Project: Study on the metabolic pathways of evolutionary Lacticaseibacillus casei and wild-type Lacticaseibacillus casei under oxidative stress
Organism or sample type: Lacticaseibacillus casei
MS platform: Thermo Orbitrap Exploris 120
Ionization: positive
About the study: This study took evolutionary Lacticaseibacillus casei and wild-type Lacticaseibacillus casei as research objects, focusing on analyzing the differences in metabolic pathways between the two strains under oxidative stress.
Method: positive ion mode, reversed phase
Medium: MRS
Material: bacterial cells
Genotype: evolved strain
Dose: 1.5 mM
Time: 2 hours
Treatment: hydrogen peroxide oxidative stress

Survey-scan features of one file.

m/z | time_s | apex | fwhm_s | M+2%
178.0086 | 37 | 3.1e6 | 1 | -
123.5942 | 37 | 3.0e6 | 2 | -
207.9982 | 37 | 2.9e6 | 1 | -
189.1346 | 37 | 2.6e6 | 1 | -
290.0643 | 37 | 2.1e6 | 1 | -
329.1931 | 37 | 1.3e7 | 1 | -
155.0427 | 37 | 1.1e7 | 1 | -
323.0115 | 37 | 1.0e7 | 1 | -
74.0600 | 37 | 9.8e6 | 1 | -
380.0953 | 37 | 8.2e6 | 2 | -
225.0981 | 37 | 7.9e6 | 1 | -
180.0867 | 37 | 6.8e6 | 3 | -
162.0761 | 37 | 6.8e6 | 3 | -
188.0351 | 37 | 6.8e6 | 1 | -
290.1458 | 37 | 5.8e6 | 1 | -
383.1161 | 37 | 5.1e6 | 1 | -
261.1556 | 37 | 4.9e6 | 1 | -
255.1450 | 37 | 4.6e6 | 1 | -
244.1655 | 37 | 4.5e6 | 3 | -
274.0897 | 37 | 4.5e6 | 1 | -
319.1611 | 37 | 4.1e6 | 1 | -
361.1831 | 37 | 4.1e6 | 1 | -
191.1138 | 37 | 3.7e6 | 2 | -
126.0662 | 37 | 3.6e6 | 1 | -
260.0741 | 37 | 3.4e6 | 1 | -
347.1673 | 37 | 3.3e6 | 1 | -
318.1295 | 37 | 3.2e6 | 1 | -
238.0451 | 37 | 3.1e6 | 1 | -
304.1616 | 37 | 3.1e6 | 1 | -
204.0090 | 37 | 2.7e6 | 1 | -
224.1128 | 37 | 2.5e6 | 1 | -
290.0012 | 37 | 2.5e6 | 1 | -
365.6958 | 37 | 2.4e6 | 2 | -
243.1448 | 37 | 2.4e6 | 1 | -
163.0713 | 37 | 2.0e6 | 2 | -
274.1873 | 37 | 1.2e7 | 1 | -
88.0393 | 37 | 1.0e7 | 2 | -
165.1002 | 37 | 8.8e6 | 2 | -
117.1022 | 37 | 5.1e6 | 1 | -
272.1716 | 37 | 5.1e6 | 3 | -
689.2114 | 37 | 5.1e6 | 2 | -
204.0978 | 37 | 5.0e6 | 2 | -
170.0423 | 37 | 4.7e6 | 1 | -
137.5973 | 37 | 4.3e6 | 2 | -
216.1342 | 37 | 4.1e6 | 2 | -
527.1583 | 37 | 3.8e6 | 4 | -
253.1291 | 37 | 3.3e6 | 2 | -
279.1547 | 37 | 2.3e6 | 2 | -
91.0520 | 37 | 2.1e6 | 2 | -
321.1405 | 37 | 2.1e6 | 3 | -
136.5895 | 37 | 2.0e6 | 3 | -
233.1243 | 37 | 2.0e6 | 1 | -
213.0481 | 37 | 2.0e6 | 1 | -
132.0655 | 37 | 1.4e7 | 2 | -
115.0865 | 37 | 1.4e7 | 1 | -
268.1026 | 37 | 1.4e7 | 2 | -
295.1135 | 37 | 1.2e7 | 2 | -
186.1236 | 37 | 1.2e7 | 2 | -
250.0920 | 37 | 8.4e6 | 2 | -
159.0763 | 37 | 6.7e6 | 2 | -
238.0920 | 37 | 6.6e6 | 2 | -
203.1502 | 37 | 5.7e6 | 2 | -
112.0505 | 37 | 5.0e6 | 2 | -
116.0342 | 37 | 4.7e6 | 2 | -
216.0630 | 37 | 4.3e6 | 2 | -
277.1394 | 37 | 4.2e6 | 2 | -
74.0237 | 37 | 3.7e6 | 3 | -
149.0575 | 37 | 2.5e6 | 2 | -
221.0768 | 37 | 2.5e6 | 2 | -
325.1606 | 37 | 2.4e6 | 2 | -
278.0870 | 37 | 2.1e6 | 3 | -
248.1128 | 38 | 1.4e7 | 2 | -
282.0870 | 38 | 4.9e6 | 3 | -
207.0974 | 38 | 3.9e6 | 2 | -
814.2824 | 38 | 3.1e6 | 2 | -
216.0865 | 38 | 3.0e6 | 2 | -
401.1236 | 38 | 2.9e6 | 2 | -
253.0930 | 38 | 2.6e6 | 2 | -
75.0263 | 38 | 2.5e6 | 2 | -
376.1460 | 38 | 2.2e6 | 2 | -
338.1558 | 38 | 2.2e6 | 3 | -
206.1023 | 38 | 1.9e6 | 2 | -
115.0866 | 38 | 1.3e7 | 1 | -
189.0869 | 38 | 1.1e7 | 2 | -
230.1134 | 38 | 8.5e6 | 2 | -
264.1076 | 38 | 8.5e6 | 3 | -
177.0869 | 38 | 7.8e6 | 2 | -
191.0662 | 38 | 6.9e6 | 3 | -
652.2291 | 38 | 5.5e6 | 2 | -
248.0877 | 38 | 4.4e6 | 2 | -
247.1400 | 38 | 3.9e6 | 2 | -
239.1136 | 38 | 3.0e6 | 2 | -
230.1497 | 38 | 2.8e6 | 2 | -
270.1183 | 38 | 2.3e6 | 2 | -
149.0267 | 38 | 2.1e6 | 2 | -
193.6109 | 38 | 2.0e6 | 2 | -
594.2239 | 38 | 1.9e6 | 2 | -
235.1651 | 38 | 1.3e7 | 2 | -
292.1027 | 38 | 1.0e7 | 2 | -
325.1130 | 38 | 8.2e6 | 2 | -
